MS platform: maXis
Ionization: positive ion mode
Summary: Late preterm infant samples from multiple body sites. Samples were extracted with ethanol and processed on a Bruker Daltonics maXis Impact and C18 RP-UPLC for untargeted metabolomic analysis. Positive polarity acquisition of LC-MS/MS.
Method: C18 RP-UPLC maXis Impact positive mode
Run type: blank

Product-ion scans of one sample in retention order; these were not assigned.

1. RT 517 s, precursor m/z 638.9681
117.0932  66; 303.1439  51; 337.1100  100; 338.1115  43; 505.3412  49;
635.4367  60; 637.3951  70

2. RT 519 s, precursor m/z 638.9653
337.1054  100; 389.2570  40; 581.2523  58; 635.4940  67; 636.7261  40;
637.3077  48

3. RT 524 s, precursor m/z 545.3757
115.0770  2; 157.1240  2; 233.0777  2; 337.1071  12; 338.1080  3;
545.3721  100

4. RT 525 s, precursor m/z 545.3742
115.0763  1; 117.0936  1; 157.1239  3; 233.0806  1; 295.1913  1;
337.1071  4; 338.1064  1; 353.2333  1; 371.2384  1; 524.3525  1;
524.8427  1; 545.3722  100

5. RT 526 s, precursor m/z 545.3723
99.0849  1; 115.0758  1; 157.1258  2; 233.0814  1; 295.1927  1;
337.1109  4; 371.2508  1; 487.3384  1; 524.3503  1; 524.8416  1;
542.3461  1; 543.3756  1; 545.3730  100

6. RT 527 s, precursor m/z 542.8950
99.0827  27; 115.0756  20; 157.1232  100; 295.1988  28; 337.1109  49;
338.1110  20; 353.2321  31; 371.2454  29; 429.2910  19; 524.3503  55

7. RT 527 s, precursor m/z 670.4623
117.0927  2; 157.1045  1; 175.1346  3; 313.2073  1; 331.2146  1;
337.1064  2; 338.1094  1; 429.2901  1; 447.2940  1; 670.4637  100

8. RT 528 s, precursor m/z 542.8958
99.0815  60; 157.1281  67; 233.0816  25; 337.1090  100; 353.2366  33;
371.2487  22; 429.2856  27; 524.3471  32; 524.8510  30

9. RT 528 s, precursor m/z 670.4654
115.0798  1; 117.0936  3; 157.1109  1; 175.1354  2; 233.0833  1;
233.1770  2; 337.1046  2; 389.2532  1; 447.2965  2; 505.3399  1;
670.4635  100

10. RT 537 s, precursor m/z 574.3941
99.0799  1; 115.0759  1; 157.1246  2; 257.0281  1; 261.1102  1;
337.1036  4; 338.1140  1; 365.1364  2; 553.3594  1; 574.3935  100

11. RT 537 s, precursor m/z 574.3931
99.0804  1; 115.0750  1; 157.1245  3; 261.1112  1; 337.1088  3;
365.1411  1; 371.2419  1; 429.2859  1; 553.3686  2; 553.8693  1;
572.0472  1; 574.3937  100

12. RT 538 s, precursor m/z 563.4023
81.0315  11; 99.0807  30; 115.0771  20; 117.0916  10; 157.1243  100;
158.1259  15; 215.1683  17; 295.1836  9; 310.3176  10; 337.1064  17;
353.2332  13; 371.2460  20; 372.2496  9; 411.2740  10; 429.2862  31;
487.3255  13; 545.3763  11; 561.3831  11

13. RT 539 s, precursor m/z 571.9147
99.0811  36; 117.0901  8; 157.1252  100; 158.1279  12; 177.1195  16;
215.1669  8; 261.1136  12; 273.2102  9; 291.2218  8; 337.1062  33;
338.1080  9; 365.1436  18; 371.2376  21; 553.3651  34; 553.8718  14;
569.4374  14

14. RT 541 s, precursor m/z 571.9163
99.0821  66; 157.1254  100; 337.1097  51; 371.2406  28; 553.3649  37;
553.8735  22; 569.4443  25

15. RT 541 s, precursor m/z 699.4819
99.0809  2; 117.0914  3; 157.0989  1; 175.1344  2; 184.0757  4;
233.1801  3; 337.1093  2; 389.2555  2; 429.2821  1; 447.2899  2;
448.3017  1; 563.3823  3; 621.4330  2; 699.4829  100

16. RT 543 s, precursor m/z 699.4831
99.0785  2; 117.0917  6; 157.1215  2; 175.1340  4; 184.0735  3;
233.1806  2; 337.1077  2; 389.2546  2; 447.2990  2; 696.4674  2;
699.4844  100

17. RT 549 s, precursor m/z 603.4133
99.0811  1; 115.0776  1; 157.1257  4; 158.1271  1; 215.1654  1;
365.1404  1; 371.2396  1; 563.3829  1; 582.3892  2; 582.8871  1;
600.7497  1; 603.4144  100

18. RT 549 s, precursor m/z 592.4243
81.0312  11; 99.0816  32; 115.0769  21; 117.0905  10; 157.1240  100;
158.1251  12; 215.1668  8; 295.1935  9; 337.1039  11; 353.2316  13;
371.2417  13; 372.2463  5; 411.2699  7; 429.2863  15; 430.2947  5;
487.3250  9; 527.3612  7; 545.3633  5

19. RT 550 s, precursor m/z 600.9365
99.0816  37; 101.0967  12; 115.0762  22; 157.1239  100; 215.1651  21;
295.1965  12; 337.1035  21; 365.1437  14; 371.2462  22; 429.2831  14;
527.3622  11; 565.3899  11; 582.3870  24; 582.8992  15

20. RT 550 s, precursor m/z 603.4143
99.0821  1; 157.1233  3; 215.1656  1; 337.1091  1; 365.1391  1;
582.3925  1; 582.8849  1; 603.4144  100

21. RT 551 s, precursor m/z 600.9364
81.0304  10; 99.0815  39; 115.0754  21; 117.0904  16; 157.1246  100;
206.1445  9; 215.1680  17; 233.1832  10; 273.2105  9; 295.1935  12;
337.1051  19; 353.2322  11; 365.1416  20; 371.2448  12; 429.2846  11;
582.3843  9; 582.8941  10; 583.3994  9

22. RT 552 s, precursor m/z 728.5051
117.0914  4; 157.1237  2; 175.1353  2; 184.0734  3; 186.1245  2;
233.1757  2; 313.2026  2; 331.2130  2; 337.1076  2; 389.2548  3;
447.2970  2; 563.3815  1; 725.5056  43; 725.8409  51; 726.1738  44;
726.5074  20; 726.8476  6; 728.5054  100

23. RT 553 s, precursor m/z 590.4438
99.0808  24; 115.0771  11; 157.1249  100; 158.1282  8; 215.1647  10;
295.1904  9; 353.2314  7; 371.2431  16; 411.2827  6; 429.2847  25;
430.2854  8; 469.3186  10; 487.3276  9; 527.3616  6; 545.3753  8;
585.4152  6; 587.5543  22; 588.5591  12

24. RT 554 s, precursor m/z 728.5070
99.0825  3; 117.0919  5; 175.1352  6; 184.0750  6; 186.1245  4;
337.0725  2; 337.1081  18; 338.1119  4; 447.2935  4; 563.3824  3;
621.4288  3; 725.5052  74; 725.8372  86; 726.1743  65; 726.4371  3;
726.5060  32; 726.8482  8; 728.5034  100

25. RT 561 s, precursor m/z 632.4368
115.0773  1; 157.1250  4; 206.1445  1; 215.1682  1; 337.1072  1;
371.2467  1; 429.2872  1; 629.4100  1; 632.4355  100

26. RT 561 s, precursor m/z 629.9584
99.0809  14; 115.0769  15; 117.0924  13; 157.1235  100; 158.1279  14;
177.1204  12; 206.1422  11; 215.1663  32; 235.1668  12; 255.1599  10;
273.2093  11; 337.1086  17; 353.2349  14; 371.2365  15; 429.2877  11;
611.4073  27; 611.9169  14; 627.4572  10

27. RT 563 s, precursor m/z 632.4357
99.0815  1; 157.1239  3; 215.1672  1; 371.2466  1; 429.2860  1;
611.4099  1; 611.9185  1; 632.4351  100

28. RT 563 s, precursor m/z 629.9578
99.0804  27; 115.0765  12; 117.0917  13; 157.1244  100; 158.1261  10;
177.1216  8; 215.1642  9; 295.1868  6; 313.1992  6; 337.1039  6;
371.2417  10; 429.2892  7; 469.3251  9; 487.3357  7; 527.3510  6;
611.4092  19; 611.9176  19; 621.4264  6

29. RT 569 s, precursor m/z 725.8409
99.0804  4; 117.0916  5; 175.1332  5; 351.2321  4; 380.2525  4;
389.2556  4; 409.2668  7; 438.2919  5; 447.2976  7; 467.3119  6;
467.8172  4; 496.3344  4; 525.3586  6; 525.8596  4; 563.3773  5;
621.4293  4; 679.4627  7; 725.8386  100

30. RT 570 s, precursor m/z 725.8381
117.0928  7; 175.1338  5; 371.2391  3; 380.2470  5; 389.2563  4;
409.2733  5; 438.2911  4; 447.2935  6; 467.3080  6; 496.3339  4;
496.8412  3; 505.3357  5; 525.3574  5; 554.3820  4; 563.3810  4;
621.4208  6; 679.4634  5; 725.8379  100

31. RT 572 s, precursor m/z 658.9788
81.0327  10; 99.0807  35; 115.0773  28; 117.0913  12; 157.1245  100;
158.1283  19; 206.1402  14; 215.1650  13; 337.1069  14; 371.2453  10;
429.2771  15; 469.3155  12; 487.3282  10; 640.4310  13; 640.9323  13;
655.4602  15; 655.9498  13; 656.4640  13

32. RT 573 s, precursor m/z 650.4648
99.0815  5; 115.0759  2; 117.0922  2; 157.1235  15; 158.1289  2;
215.1651  2; 337.1074  100; 338.1106  18; 339.1141  2; 353.2321  2;
371.2466  3; 429.2881  3

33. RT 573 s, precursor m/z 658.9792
81.0319  9; 99.0815  27; 115.0763  11; 117.0921  18; 157.1236  100;
158.1281  9; 177.1205  9; 206.1438  11; 215.1656  22; 273.2044  7;
353.2343  10; 371.2417  13; 429.2856  16; 430.2938  9; 487.3239  9;
640.4396  15; 640.9355  9; 655.9600  8

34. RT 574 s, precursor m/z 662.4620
99.0803  2; 157.1243  8; 429.2880  2; 640.4327  2; 662.4595  100

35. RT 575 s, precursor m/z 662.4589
99.0823  2; 157.1236  7; 215.1647  2; 429.2841  2; 640.4404  3;
660.4473  2; 662.4591  100

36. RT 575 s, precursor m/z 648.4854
99.0810  6; 115.0765  3; 117.0934  3; 157.1239  23; 158.1275  3;
215.1664  3; 295.1934  2; 337.1078  100; 338.1113  13; 353.2332  2;
371.2426  4; 429.2833  4

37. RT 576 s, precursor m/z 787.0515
99.0800  3; 115.0762  2; 117.0915  7; 137.1084  3; 157.1249  2;
175.1346  5; 184.0752  21; 186.1266  3; 215.1437  3; 233.1779  3;
244.1645  3; 337.1060  6; 505.3404  3; 563.3752  2; 621.4218  2;
784.5989  2; 785.5385  7; 787.0480  100

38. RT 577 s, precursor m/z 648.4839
99.0814  4; 157.1243  15; 215.1666  3; 337.1074  100; 338.1104  12;
371.2431  3; 429.2850  2; 487.3290  2

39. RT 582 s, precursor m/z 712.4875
99.0800  7; 108.0863  16; 115.0755  6; 117.0920  12; 137.1097  7;
157.1230  14; 175.1350  5; 186.1271  6; 233.1775  9; 337.1089  12;
365.1404  5; 366.1389  4; 389.2580  7; 423.3666  3; 505.3438  8;
621.4239  5; 679.4689  5; 712.4896  100

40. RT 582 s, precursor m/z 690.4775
99.0789  2; 117.0939  2; 157.1246  7; 190.9056  1; 337.1083  3;
690.4774  100

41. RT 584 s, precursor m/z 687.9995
99.0816  34; 115.0773  12; 117.0921  23; 157.1235  100; 175.1345  16;
206.1422  10; 215.1682  26; 233.1767  10; 235.1647  12; 337.1057  30;
353.2373  9; 371.2408  17; 429.2867  8; 487.3257  16; 545.3673  9;
684.4838  23; 684.9915  10; 685.4733  12

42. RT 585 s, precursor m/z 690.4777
99.0820  2; 115.0729  1; 157.1235  4; 158.1276  1; 177.1199  1;
206.1412  1; 215.1647  1; 337.1053  1; 353.2360  1; 371.2433  1;
669.9645  1; 690.4773  100

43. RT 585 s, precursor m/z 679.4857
81.0312  3; 99.0810  9; 115.0778  6; 117.0919  5; 157.1242  31;
158.1277  3; 215.1678  8; 233.1748  3; 295.1882  3; 337.1083  57;
338.1107  11; 353.2326  4; 365.1382  100; 366.1413  22; 367.1434  3;
371.2454  7; 429.2851  6; 487.3279  3

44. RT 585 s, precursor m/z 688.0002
81.0335  6; 99.0814  22; 117.0929  8; 157.1240  100; 177.1214  9;
215.1675  24; 216.1650  8; 233.1782  6; 337.1088  14; 353.2329  9;
371.2413  10; 411.2785  7; 429.2933  16; 487.3320  12; 527.3580  8;
669.4555  22; 684.9763  9; 685.4805  6

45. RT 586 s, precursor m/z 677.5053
99.0813  7; 115.0764  5; 117.0918  6; 157.1244  37; 158.1277  3;
175.1331  3; 177.1196  3; 215.1667  8; 295.1921  3; 337.1066  49;
338.1116  9; 353.2333  5; 365.1385  100; 366.1421  19; 371.2424  6;
411.2725  3; 429.2826  5; 487.3242  3

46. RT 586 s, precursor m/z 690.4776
99.0814  1; 115.0742  1; 157.1240  5; 158.1279  1; 177.1207  1;
215.1670  1; 353.2357  1; 371.2444  1; 429.2814  1; 669.9532  1;
690.4769  100

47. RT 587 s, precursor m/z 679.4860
81.0338  3; 99.0816  13; 115.0768  6; 117.0933  6; 157.1239  47;
158.1280  4; 215.1664  8; 337.1068  47; 338.1096  9; 353.2321  5;
365.1385  100; 366.1427  22; 367.1422  6; 371.2440  6; 411.2751  3;
429.2857  6; 469.3158  3; 487.3283  4

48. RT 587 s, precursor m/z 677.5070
81.0320  3; 99.0814  9; 115.0770  4; 117.0916  3; 157.1245  40;
158.1284  5; 215.1653  9; 233.1789  3; 255.1601  3; 295.1911  3;
337.1078  51; 338.1083  8; 353.2310  3; 365.1391  100; 366.1420  21;
371.2436  6; 429.2854  6; 487.3272  3

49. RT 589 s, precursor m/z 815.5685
99.0822  2; 115.0764  2; 117.0926  10; 175.1339  4; 186.1259  2;
215.1507  3; 233.1749  3; 255.1616  1; 331.2226  2; 337.1080  5;
389.2544  2; 447.2946  2; 563.3811  2; 621.4187  2; 679.4610  2;
737.5033  2; 795.5540  2; 815.5676  100

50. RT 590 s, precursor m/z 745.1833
157.1075  5; 337.1102  7; 389.2598  4; 409.2728  6; 409.7717  5;
438.2891  6; 438.7905  4; 467.3099  12; 496.3331  7; 505.3497  4;
554.3789  5; 679.4581  4; 737.5026  6; 741.5071  10; 742.0113  12;
742.5134  8; 743.0203  6; 745.1856  100

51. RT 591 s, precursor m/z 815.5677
117.0915  8; 157.1043  3; 175.1345  5; 186.1264  5; 313.1951  3;
337.1078  6; 389.2578  4; 447.2949  4; 505.3386  3; 679.4638  3;
737.5195  2; 795.5439  2; 815.5668  100

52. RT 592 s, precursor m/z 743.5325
117.0912  17; 175.1334  11; 337.1087  16; 380.2477  15; 389.2547  17;
409.2710  18; 447.2964  12; 467.3084  18; 467.8104  11; 496.3326  11;
505.3383  12; 525.3514  12; 525.8580  14; 563.3765  13; 679.4675  12;
737.5176  13; 741.5079  100; 742.0108  69

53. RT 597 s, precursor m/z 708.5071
99.0817  19; 115.0769  14; 117.0920  9; 157.1241  87; 158.1280  5;
175.1325  4; 177.1207  7; 215.1649  18; 233.1771  7; 295.1914  5;
353.2310  6; 365.1399  100; 366.1419  19; 367.1440  5; 371.2443  9;
429.2857  12; 469.3240  5; 487.3308  7

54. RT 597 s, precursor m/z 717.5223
99.0808  24; 115.0769  16; 117.0911  21; 157.1241  100; 158.1273  14;
175.1349  13; 177.1217  14; 215.1669  19; 235.1636  17; 337.1097  10;
353.2333  10; 365.1412  10; 371.2441  18; 409.2671  10; 429.2784  11;
447.2886  10; 713.9924  11; 714.5010  13

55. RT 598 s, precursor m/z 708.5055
81.0329  8; 99.0805  21; 115.0762  14; 117.0914  11; 157.1241  100;
158.1269  12; 159.1405  7; 175.1348  12; 215.1649  16; 233.1773  6;
313.2008  6; 337.1031  7; 353.2325  6; 365.1382  99; 366.1418  24;
371.2428  10; 429.2837  14; 527.3546  7

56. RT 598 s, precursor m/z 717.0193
99.0809  22; 115.0754  9; 117.0930  16; 157.1236  100; 158.1250  7;
175.1353  19; 177.1216  12; 215.1670  13; 233.1763  14; 235.1595  10;
264.1818  8; 295.1871  9; 337.1087  10; 371.2400  7; 429.2844  15;
430.2863  10; 698.4794  15; 713.4910  11

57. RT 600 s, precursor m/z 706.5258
81.0311  4; 99.0812  16; 115.0750  10; 117.0919  7; 157.1235  50;
158.1295  4; 175.1344  4; 177.1211  4; 215.1664  11; 337.1078  5;
365.1382  100; 366.1424  16; 371.2422  8; 411.2747  4; 429.2914  6;
469.3167  4; 487.3213  5; 545.3657  4

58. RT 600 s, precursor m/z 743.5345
117.0922  60; 157.1056  79; 175.1340  92; 186.1240  48; 409.2713  97;
409.7713  55; 438.2927  100; 447.2938  65; 467.3105  57; 496.3317  69;
496.8330  52; 505.3367  61; 525.3598  54; 554.3746  69; 563.3757  51;
621.4190  58; 679.4661  55; 737.5085  59

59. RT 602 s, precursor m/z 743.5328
117.0917  57; 175.1327  62; 186.1257  40; 380.2546  34; 389.2527  57;
409.2700  86; 438.2903  100; 447.2944  48; 467.3133  99; 467.8135  52;
496.3357  78; 496.8393  49; 505.3388  63; 525.3508  72; 554.8818  37;
612.4124  32; 621.4216  47; 737.5069  67

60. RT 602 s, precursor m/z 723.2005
87.0447  7; 99.0802  6; 108.0878  4; 115.0759  5; 117.0912  18;
137.1067  2; 157.1257  3; 175.1331  11; 233.1740  4; 337.1094  3;
719.4979  49; 719.9170  7; 719.9974  100; 720.5044  56; 721.0027  15;
721.4991  6
